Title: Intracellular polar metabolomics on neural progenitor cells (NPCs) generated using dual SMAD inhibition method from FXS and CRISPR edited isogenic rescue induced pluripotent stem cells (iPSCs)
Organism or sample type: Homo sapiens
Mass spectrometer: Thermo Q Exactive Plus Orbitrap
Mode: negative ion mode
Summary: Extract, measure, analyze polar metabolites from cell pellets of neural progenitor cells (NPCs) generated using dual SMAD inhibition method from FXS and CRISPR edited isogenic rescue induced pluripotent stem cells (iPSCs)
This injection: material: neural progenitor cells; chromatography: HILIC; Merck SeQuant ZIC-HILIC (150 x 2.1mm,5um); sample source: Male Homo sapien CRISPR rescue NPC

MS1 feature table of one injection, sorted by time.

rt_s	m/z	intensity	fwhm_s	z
233	283.131	9.8e4	4	-
233	217.091	9.7e4	9	-
233	233.068	9.0e4	4	-
233	281.116	8.7e4	6	-
233	263.105	8.6e4	4	-
233	211.061	8.6e4	10	-
233	260.115	8.6e4	4	-
233	224.057	8.5e4	4	-
233	278.116	8.5e4	67	-
233	229.072	8.4e4	51	-
233	155.082	8.4e4	6	-
235	145.013	1.8e5	16	-
235	177.066	1.0e5	10	-
236	134.051	3.0e5	10	-
236	136.990	1.7e5	29	-
236	134.061	9.2e4	6	-
237	120.995	6.1e5	133	-
237	94.003	3.4e5	20	-
237	192.033	3.3e5	19	-
237	98.035	1.8e5	16	-
237	137.046	1.4e5	13	-
237	104.024	1.3e5	6	-
237	127.003	1.3e5	14	-
237	141.029	1.2e5	9	-
237	116.070	1.1e5	23	-
239	162.022	2.2e5	19	-
239	123.901	1.1e5	7	-
239	174.961	9.4e4	21	-
240	103.002	1.0e5	7	-
242	252.088	8.6e4	33	-
243	173.957	5.9e5	103	-
243	197.045	9.1e4	11	-
243	207.066	9.0e4	10	-
245	185.111	1.2e5	17	-
246	139.003	1.3e5	133	-
246	100.984	9.9e4	69	-
246	84.044	9.0e4	31	-
246	165.018	8.7e4	11	-
247	208.934	2.7e5	87	-
247	210.931	1.2e5	29	-
